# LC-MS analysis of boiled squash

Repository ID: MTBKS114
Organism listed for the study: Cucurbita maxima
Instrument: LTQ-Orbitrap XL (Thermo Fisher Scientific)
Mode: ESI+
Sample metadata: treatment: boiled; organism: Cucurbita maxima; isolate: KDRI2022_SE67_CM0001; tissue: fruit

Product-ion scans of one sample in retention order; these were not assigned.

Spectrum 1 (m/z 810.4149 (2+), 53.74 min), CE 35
DOMINANT, over 20%: m/z 736.6038 680.0859 788.1046
INTERMEDIATE, 5 to 20%: m/z 1164.5449 666.0092 722.6241 1165.6152 1221.5719 1065.3745 793.4268 801.7452
MINOR, up to 5%: m/z 994.4150 1222.5935 1066.5370

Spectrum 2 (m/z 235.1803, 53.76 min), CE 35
DOMINANT, over 20%: m/z 85.9975
MINOR, up to 5%: m/z 87.0540

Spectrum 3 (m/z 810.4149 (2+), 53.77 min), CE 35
DOMINANT, over 20%: m/z 736.4987 679.9622 1164.5110
INTERMEDIATE, 5 to 20%: m/z 666.0050 787.8203 1065.4695 722.4673 1221.4482 793.1076 1165.4709 801.6362 788.4696 994.3643 1222.5660

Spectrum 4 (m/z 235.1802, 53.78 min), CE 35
DOMINANT, over 20%: m/z 86.0532
INTERMEDIATE, 5 to 20%: m/z 87.0785

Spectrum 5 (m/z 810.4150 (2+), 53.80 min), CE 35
DOMINANT, over 20%: m/z 736.5388 680.0403 1164.5173
INTERMEDIATE, 5 to 20%: m/z 722.6178 666.0524 787.8727 1221.5703 1165.5687 1065.4257 793.2196 788.5251 801.6913 1222.5426 727.9070

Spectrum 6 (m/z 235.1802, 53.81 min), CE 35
DOMINANT, over 20%: m/z 85.9865
MINOR, up to 5%: m/z 87.1017

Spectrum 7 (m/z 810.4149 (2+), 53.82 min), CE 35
DOMINANT, over 20%: m/z 736.4821 679.9543 1164.6074
INTERMEDIATE, 5 to 20%: m/z 788.0569 666.0576 1221.4979 793.1961 1065.3929 722.3499 801.8107 994.4000 1165.6237
MINOR, up to 5%: m/z 1164.0059 727.7064

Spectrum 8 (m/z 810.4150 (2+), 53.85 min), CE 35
DOMINANT, over 20%: m/z 736.5343 679.9879 1164.4995
INTERMEDIATE, 5 to 20%: m/z 666.0016 788.1083 1065.3853 722.4288 1221.5879 1165.4692 793.2120 801.6186
MINOR, up to 5%: m/z 994.4464

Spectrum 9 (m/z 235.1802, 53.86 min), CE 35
DOMINANT, over 20%: m/z 86.0091
INTERMEDIATE, 5 to 20%: m/z 86.9880

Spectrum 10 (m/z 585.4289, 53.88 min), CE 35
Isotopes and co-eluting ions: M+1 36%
DOMINANT, over 20%: m/z 567.4174 371.2010 566.7017 247.2500 570.4319
INTERMEDIATE, 5 to 20%: m/z 549.5611 221.2337 569.5093 377.3753 364.2311 372.2181 363.2784 529.3878 224.8402

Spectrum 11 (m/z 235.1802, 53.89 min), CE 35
DOMINANT, over 20%: m/z 86.0595
INTERMEDIATE, 5 to 20%: m/z 87.0565

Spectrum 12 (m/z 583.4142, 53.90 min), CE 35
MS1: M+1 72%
DOMINANT, over 20%: m/z 565.5151 491.4514 415.2943 221.0950
INTERMEDIATE, 5 to 20%: m/z 525.3321 541.5468 377.2374 261.0865 429.3185 311.2552 391.4495 397.4589 209.2242 247.1445

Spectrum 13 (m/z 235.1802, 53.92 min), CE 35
DOMINANT, over 20%: m/z 86.0224
INTERMEDIATE, 5 to 20%: m/z 87.1293

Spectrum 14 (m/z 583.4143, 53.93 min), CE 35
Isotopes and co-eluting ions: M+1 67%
DOMINANT, over 20%: m/z 565.3820 491.4134 415.3873 261.2077
INTERMEDIATE, 5 to 20%: m/z 541.5292 425.2830 525.3578 311.2954 209.2344 377.3997 275.2924 221.2253 365.3201 430.4056

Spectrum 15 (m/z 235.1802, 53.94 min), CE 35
DOMINANT, over 20%: m/z 86.0209
MINOR, up to 5%: m/z 87.0659

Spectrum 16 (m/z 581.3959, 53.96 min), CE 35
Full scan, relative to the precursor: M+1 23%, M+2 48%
DOMINANT, over 20%: m/z 565.3537 491.4186 541.4597
INTERMEDIATE, 5 to 20%: m/z 221.1477 261.2488 415.3314 391.3318 377.1801 525.4680 311.2756 247.1955 397.4319 429.2374 209.1598

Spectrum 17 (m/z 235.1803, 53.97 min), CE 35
DOMINANT, over 20%: m/z 86.0431
MINOR, up to 5%: m/z 87.0531

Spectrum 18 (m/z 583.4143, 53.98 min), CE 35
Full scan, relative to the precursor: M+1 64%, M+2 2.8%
DOMINANT, over 20%: m/z 565.5119 541.5086 415.3549 221.1828
INTERMEDIATE, 5 to 20%: m/z 491.5270 377.3432 261.1512 525.4261 359.3076 247.1052 483.3310 443.5013 365.2439 311.3193

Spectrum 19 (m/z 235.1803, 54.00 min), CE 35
DOMINANT, over 20%: m/z 86.0093
INTERMEDIATE, 5 to 20%: m/z 87.1006

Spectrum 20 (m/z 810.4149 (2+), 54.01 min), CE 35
DOMINANT, over 20%: m/z 736.5444 680.0279 1164.5115
INTERMEDIATE, 5 to 20%: m/z 666.0519 722.5939 787.8254 1221.5171 1165.5020 1065.4816 1222.4668 788.5388 801.7028 1066.4601 994.4085

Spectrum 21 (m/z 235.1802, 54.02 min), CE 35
DOMINANT, over 20%: m/z 86.0449
INTERMEDIATE, 5 to 20%: m/z 87.0889

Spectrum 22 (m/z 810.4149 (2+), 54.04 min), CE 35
DOMINANT, over 20%: m/z 736.4893 679.9233 1164.5933
INTERMEDIATE, 5 to 20%: m/z 787.8432 666.0046 722.5765 1221.5667 1065.4023 801.5905 994.3732 792.8525 1165.5624
MINOR, up to 5%: m/z 727.5925 788.4695

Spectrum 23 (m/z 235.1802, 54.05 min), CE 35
DOMINANT, over 20%: m/z 86.0170
MINOR, up to 5%: m/z 87.1280

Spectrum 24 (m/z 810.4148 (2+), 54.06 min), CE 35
DOMINANT, over 20%: m/z 736.4836 679.9438 1164.5835
INTERMEDIATE, 5 to 20%: m/z 787.8467 666.0773 1221.5287 1065.4575 722.3243 793.1555 1165.6367 801.7254 722.9560 1222.5557 727.6351

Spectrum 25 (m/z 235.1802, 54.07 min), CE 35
DOMINANT, over 20%: m/z 86.0620
MINOR, up to 5%: m/z 87.1095

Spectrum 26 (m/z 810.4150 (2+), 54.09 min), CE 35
DOMINANT, over 20%: m/z 736.5668 680.0070 1164.5312
INTERMEDIATE, 5 to 20%: m/z 788.1446 722.5573 666.1136 1221.4691 1065.4844 1165.5574 793.5014 801.7224 994.4340 735.9570 1222.4449

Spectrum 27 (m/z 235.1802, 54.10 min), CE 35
DOMINANT, over 20%: m/z 86.0021
INTERMEDIATE, 5 to 20%: m/z 87.1267

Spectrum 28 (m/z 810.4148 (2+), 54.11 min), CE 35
DOMINANT, over 20%: m/z 736.5284 679.9954 1164.4751
INTERMEDIATE, 5 to 20%: m/z 788.0197 665.9891 722.5408 1221.4722 1065.4272 1165.5804 793.5172 801.6784 994.4077
MINOR, up to 5%: m/z 727.6711

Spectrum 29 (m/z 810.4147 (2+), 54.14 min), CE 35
DOMINANT, over 20%: m/z 736.5131 679.9487 1164.4406
INTERMEDIATE, 5 to 20%: m/z 666.0273 722.7571 787.8643 1221.4989 1065.4459 1165.4790 793.0862 788.4954 994.6342 1222.6335 727.6203

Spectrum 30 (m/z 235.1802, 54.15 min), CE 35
DOMINANT, over 20%: m/z 86.0086
INTERMEDIATE, 5 to 20%: m/z 87.0661

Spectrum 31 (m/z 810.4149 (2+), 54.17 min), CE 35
DOMINANT, over 20%: m/z 736.5764 680.0333 1164.5566
INTERMEDIATE, 5 to 20%: m/z 788.1723 666.0623 722.5949 1165.4772 1065.4507 793.2820 801.7852 1221.4580 1222.5815
MINOR, up to 5%: m/z 1066.5032 727.5649

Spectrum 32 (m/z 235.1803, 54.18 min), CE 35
DOMINANT, over 20%: m/z 86.0335
MINOR, up to 5%: m/z 87.1344

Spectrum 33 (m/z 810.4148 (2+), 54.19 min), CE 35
DOMINANT, over 20%: m/z 736.6014 680.0468 1164.5413
INTERMEDIATE, 5 to 20%: m/z 722.7047 788.4268 1165.5959 1222.6388 666.4707 665.8605 1221.5354 787.7853 793.2115 1065.5037 994.3557

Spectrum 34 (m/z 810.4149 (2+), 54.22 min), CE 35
DOMINANT, over 20%: m/z 736.4749 679.9014 1164.5702
INTERMEDIATE, 5 to 20%: m/z 788.1490 665.9873 1221.6016 722.4069 1065.4836 793.6655 994.4275 1165.6685
MINOR, up to 5%: m/z 802.0720

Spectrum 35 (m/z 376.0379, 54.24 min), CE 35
DOMINANT, over 20%: m/z 307.9931
INTERMEDIATE, 5 to 20%: m/z 309.0780

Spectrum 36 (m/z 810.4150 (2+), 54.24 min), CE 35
DOMINANT, over 20%: m/z 736.4753 679.8829 1164.5090
INTERMEDIATE, 5 to 20%: m/z 665.9294 722.4503 787.7849 1221.4761 1065.5365 793.2583 1165.5795 801.7319 727.5771
MINOR, up to 5%: m/z 994.4194 788.5347

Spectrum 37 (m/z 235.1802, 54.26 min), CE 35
DOMINANT, over 20%: m/z 86.0230
INTERMEDIATE, 5 to 20%: m/z 87.0719

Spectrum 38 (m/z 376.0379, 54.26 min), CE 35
DOMINANT, over 20%: m/z 307.9653
INTERMEDIATE, 5 to 20%: m/z 308.9993

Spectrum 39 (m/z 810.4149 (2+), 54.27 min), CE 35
DOMINANT, over 20%: m/z 736.5306 680.0347
INTERMEDIATE, 5 to 20%: m/z 1164.5305 722.5629 1165.5078 1221.5518 665.8590 788.4035 787.7607 1222.6505 1065.4413 801.7253 727.6778 793.2397

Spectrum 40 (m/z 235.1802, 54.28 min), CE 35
DOMINANT, over 20%: m/z 86.0355
MINOR, up to 5%: m/z 87.0779

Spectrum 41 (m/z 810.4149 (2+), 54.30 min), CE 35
DOMINANT, over 20%: m/z 736.4865 679.8165 1164.4878
INTERMEDIATE, 5 to 20%: m/z 722.6295 666.1011 788.4358 680.4987 1065.5045 1221.5494 1165.4716 787.8026 793.1551 801.6896
MINOR, up to 5%: m/z 727.6767

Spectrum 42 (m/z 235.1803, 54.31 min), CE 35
DOMINANT, over 20%: m/z 86.0628
INTERMEDIATE, 5 to 20%: m/z 87.0944

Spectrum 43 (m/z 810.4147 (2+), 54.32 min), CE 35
DOMINANT, over 20%: m/z 736.2963 679.9995 736.9359 1164.4891 722.6103 666.0254
INTERMEDIATE, 5 to 20%: m/z 787.9141 1221.5540 1065.4377 1165.5847 793.1805 801.7149 994.2891 727.6760

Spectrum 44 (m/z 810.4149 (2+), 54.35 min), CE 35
DOMINANT, over 20%: m/z 736.5488 679.7614
INTERMEDIATE, 5 to 20%: m/z 1164.4694 788.0796 680.3885 666.1451 722.5550 801.8061 1165.5558 1065.4625 1221.4518 793.1928 1222.5454 737.4378

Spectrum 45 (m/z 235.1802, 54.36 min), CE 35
DOMINANT, over 20%: m/z 86.0154
INTERMEDIATE, 5 to 20%: m/z 87.1264

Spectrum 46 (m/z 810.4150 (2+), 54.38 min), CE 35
DOMINANT, over 20%: m/z 736.5137 679.9617 1164.5063
INTERMEDIATE, 5 to 20%: m/z 666.0381 788.0645 1221.5310 722.4222 1165.5828 1065.5035 793.4881 727.5809
MINOR, up to 5%: m/z 801.3771 723.0500 1222.7102

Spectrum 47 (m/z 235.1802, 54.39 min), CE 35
DOMINANT, over 20%: m/z 86.0257
INTERMEDIATE, 5 to 20%: m/z 87.1326

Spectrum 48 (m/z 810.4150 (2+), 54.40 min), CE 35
DOMINANT, over 20%: m/z 736.4587 679.9550 1164.4778
INTERMEDIATE, 5 to 20%: m/z 666.0017 788.0178 1221.4780 722.4074 793.1999 1065.3759 1165.4561 994.3093
MINOR, up to 5%: m/z 727.6046

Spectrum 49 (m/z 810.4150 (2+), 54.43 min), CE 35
DOMINANT, over 20%: m/z 736.5455 679.9846
INTERMEDIATE, 5 to 20%: m/z 1164.4755 722.5183 665.8511 1165.5748 1221.4858 787.8092 793.2081 1065.4016 788.4620 801.6705 994.4145
MINOR, up to 5%: m/z 1222.5295

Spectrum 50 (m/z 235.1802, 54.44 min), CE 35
DOMINANT, over 20%: m/z 86.0616
INTERMEDIATE, 5 to 20%: m/z 87.0417

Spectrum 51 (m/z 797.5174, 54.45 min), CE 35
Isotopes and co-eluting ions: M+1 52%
DOMINANT, over 20%: m/z 519.3245

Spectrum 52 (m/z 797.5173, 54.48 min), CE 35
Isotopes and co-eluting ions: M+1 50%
DOMINANT, over 20%: m/z 519.2999

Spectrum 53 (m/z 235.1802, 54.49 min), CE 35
DOMINANT, over 20%: m/z 86.0356
INTERMEDIATE, 5 to 20%: m/z 87.1533

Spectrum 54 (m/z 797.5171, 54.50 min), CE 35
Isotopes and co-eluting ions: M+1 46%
DOMINANT, over 20%: m/z 519.2997 520.3121

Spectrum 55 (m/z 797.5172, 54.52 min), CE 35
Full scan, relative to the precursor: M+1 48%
DOMINANT, over 20%: m/z 519.3463
INTERMEDIATE, 5 to 20%: m/z 520.3622

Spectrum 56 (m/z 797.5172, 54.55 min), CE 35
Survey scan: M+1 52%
DOMINANT, over 20%: m/z 519.3671 520.2870

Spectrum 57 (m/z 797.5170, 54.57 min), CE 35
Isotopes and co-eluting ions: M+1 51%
DOMINANT, over 20%: m/z 519.2983 520.3300

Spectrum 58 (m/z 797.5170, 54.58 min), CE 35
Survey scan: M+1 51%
DOMINANT, over 20%: m/z 519.3126 520.3032

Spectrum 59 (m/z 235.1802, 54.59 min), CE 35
DOMINANT, over 20%: m/z 86.0630
INTERMEDIATE, 5 to 20%: m/z 87.1321

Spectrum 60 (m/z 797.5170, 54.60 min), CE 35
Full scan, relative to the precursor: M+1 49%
DOMINANT, over 20%: m/z 519.3331 520.3144
